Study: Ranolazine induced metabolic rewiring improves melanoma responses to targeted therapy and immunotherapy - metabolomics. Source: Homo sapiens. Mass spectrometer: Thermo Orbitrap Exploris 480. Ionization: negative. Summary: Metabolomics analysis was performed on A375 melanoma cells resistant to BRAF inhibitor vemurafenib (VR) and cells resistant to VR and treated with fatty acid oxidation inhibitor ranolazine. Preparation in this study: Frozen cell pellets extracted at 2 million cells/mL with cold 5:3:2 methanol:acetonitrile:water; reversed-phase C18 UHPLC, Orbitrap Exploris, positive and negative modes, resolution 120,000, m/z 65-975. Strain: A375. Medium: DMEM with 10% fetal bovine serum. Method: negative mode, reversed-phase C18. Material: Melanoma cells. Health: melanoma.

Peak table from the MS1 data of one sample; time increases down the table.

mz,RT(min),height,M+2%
472.257,2.42,6.1e4,-
392.291,2.42,5.9e4,-
341.270,2.42,5.8e4,-
217.854,2.42,5.8e4,-
398.258,2.42,5.3e4,-
315.254,2.42,2.5e5,-
84.009,2.42,1.3e5,-
99.020,2.42,8.5e4,-
417.286,2.43,5.3e5,-
299.223,2.43,2.7e5,-
434.276,2.43,2.5e5,-
375.277,2.43,9.6e4,-
539.326,2.43,7.8e4,-
847.550,2.43,7.8e4,-
410.257,2.43,6.3e4,-
271.119,2.43,6.2e4,-
698.513,2.43,5.3e4,-
229.108,2.43,5.2e4,-
311.296,2.43,4.5e5,-
614.563,2.43,1.2e5,-
389.288,2.43,8.8e4,-
383.281,2.43,7.7e4,-
679.547,2.43,6.7e4,-
611.401,2.43,6.4e4,-
807.502,2.44,2.8e5,-
745.503,2.44,1.7e5,-
642.595,2.44,7.9e4,-
389.335,2.44,7.8e4,-
92.614,2.44,6.7e4,-
133.992,2.44,6.3e4,-
182.989,2.44,5.1e4,-
446.170,2.44,4.9e4,-
249.186,2.44,2.1e5,-
281.173,2.44,1.6e5,-
215.051,2.44,6.5e4,-
257.140,2.44,6.0e4,-
299.259,2.45,5.9e5,-
505.375,2.45,4.6e5,-
673.563,2.45,1.2e5,-
359.244,2.45,1.1e5,-
128.035,2.45,7.8e4,-
449.276,2.45,6.7e4,-
345.228,2.45,1.7e5,-
132.900,2.45,1.5e5,-
129.019,2.45,1.5e5,-
352.207,2.45,1.5e5,-
463.291,2.45,1.3e5,-
388.155,2.45,1.1e5,-
196.029,2.45,1.1e5,-
137.892,2.45,1.0e5,-
301.166,2.45,9.3e4,-
127.040,2.45,9.2e4,-
98.025,2.45,8.4e4,-
455.268,2.45,7.2e4,-
160.911,2.45,6.9e4,-
273.098,2.45,6.3e4,-
87.045,2.45,6.1e4,-
168.034,2.45,5.9e4,-
297.244,2.46,6.7e5,-
317.197,2.46,5.9e5,-
331.213,2.46,3.7e5,-
101.061,2.46,1.1e5,-
439.247,2.46,1.0e5,-
425.327,2.46,9.8e4,-
257.103,2.46,5.6e4,-
343.177,2.46,5.5e4,-
375.309,2.46,5.1e4,-
557.333,2.46,5.1e4,-
143.991,2.46,1.5e5,-
470.286,2.46,5.4e4,-
303.181,2.47,4.6e5,-
111.000,2.47,4.9e4,-
771.518,2.47,3.9e5,-
145.051,2.47,1.1e5,-
403.270,2.47,9.5e4,-
289.166,2.47,5.5e5,-
129.092,2.47,1.3e5,-
563.249,2.47,8.3e4,-
427.306,2.47,6.0e4,-
352.206,2.48,1.3e5,-
867.539,2.48,7.1e4,-
78.986,2.48,6.9e4,-
893.555,2.48,5.4e4,-
315.145,2.48,5.2e4,-
474.347,2.48,1.1e5,-
95.504,2.48,7.1e4,-
99.009,2.48,7.0e4,-
102.957,2.48,6.5e4,-
809.514,2.48,5.9e4,-
419.328,2.48,5.5e4,-
194.906,2.48,5.2e4,-
366.222,2.49,5.6e5,-
275.150,2.49,4.6e5,-
554.289,2.49,1.2e5,-
375.277,2.49,7.1e4,-
712.493,2.49,4.9e4,-
269.212,2.49,4.6e5,-
717.471,2.49,1.3e5,-
114.020,2.49,1.3e5,-
118.918,2.49,6.5e4,-
513.355,2.49,5.0e4,-
225.186,2.50,3.7e5,-
369.301,2.50,3.4e5,-
341.270,2.50,2.3e5,-
555.482,2.50,9.6e4,-
277.051,2.50,5.2e4,-
330.292,2.50,5.1e4,-
473.403,2.50,5.1e4,-
393.312,2.50,5.0e4,-
255.087,2.50,4.9e4,-
897.550,2.50,4.5e5,-
168.989,2.50,7.3e4,-
832.512,2.50,6.8e4,-
173.118,2.50,5.4e4,-
724.520,2.50,4.9e4,-
219.175,2.51,1.7e5,-
429.286,2.51,1.7e5,-
797.534,2.51,1.6e5,-
96.838,2.51,8.9e4,-
285.244,2.51,6.4e4,-
515.282,2.51,5.4e4,-
261.134,2.51,4.4e5,-
271.228,2.51,4.1e5,-
536.406,2.51,6.2e4,-
389.292,2.51,5.6e5,-
389.296,2.51,2.8e5,-
590.268,2.51,8.3e4,-
119.947,2.51,8.0e4,-
133.992,2.51,6.1e4,-
279.127,2.51,5.1e4,-
241.996,2.52,5.8e4,-
74.025,2.52,5.5e4,-
125.900,2.52,5.2e4,-
472.257,2.52,6.9e4,-
450.297,2.52,6.6e4,-
899.557,2.53,1.1e5,-
186.114,2.53,6.4e4,-
390.330,2.53,5.8e4,-
171.139,2.53,2.4e5,-
821.535,2.53,2.1e5,-
389.336,2.53,7.7e4,-
241.108,2.53,7.1e4,-
311.259,2.53,6.2e4,-
114.949,2.53,5.7e4,-
677.449,2.53,5.6e4,-
343.177,2.53,5.6e4,-
449.327,2.53,5.5e4,-
793.503,2.53,5.4e4,-
227.400,2.54,3.3e5,-
247.119,2.54,2.1e5,-
631.513,2.54,1.5e5,-
309.174,2.54,9.7e4,-
732.482,2.54,5.8e4,-
564.344,2.54,4.2e5,-
743.487,2.54,1.9e5,-
98.395,2.54,1.4e5,-
819.518,2.54,1.1e5,-
251.202,2.54,1.1e5,-
728.524,2.54,9.2e4,-
419.152,2.54,6.3e4,-
580.362,2.54,5.9e4,-
655.456,2.54,5.4e4,-
423.275,2.55,2.3e5,-
239.060,2.55,2.0e5,-
367.272,2.55,5.8e4,-
413.246,2.55,5.0e5,32
441.263,2.55,2.8e5,-
187.061,2.55,9.6e4,-
223.028,2.55,8.4e4,-
119.035,2.55,6.0e4,-
565.348,2.56,1.5e5,-
627.539,2.56,1.3e5,-
426.188,2.56,1.1e5,-
585.511,2.56,1.1e5,-
168.034,2.56,1.0e5,-
586.532,2.56,7.6e4,-
117.933,2.56,6.4e4,-
679.455,2.56,6.4e4,-
243.087,2.56,5.9e4,-
646.454,2.56,5.7e4,-
277.184,2.56,5.2e4,-
131.990,2.56,5.2e4,-
401.164,2.56,6.8e5,-
397.254,2.56,2.7e5,-
399.252,2.56,1.2e5,-
90.315,2.56,9.0e4,-
557.479,2.56,8.4e4,-
116.934,2.56,5.6e4,-
762.541,2.56,5.0e4,-
297.244,2.56,6.3e5,-
543.482,2.56,5.4e5,-
515.432,2.56,3.5e5,-
194.049,2.56,2.6e5,-
285.244,2.56,2.0e5,-
823.550,2.56,1.3e5,-
383.317,2.56,1.2e5,-
585.363,2.56,1.1e5,-
461.203,2.56,1.1e5,-
98.395,2.56,1.0e5,-
463.307,2.56,9.5e4,-
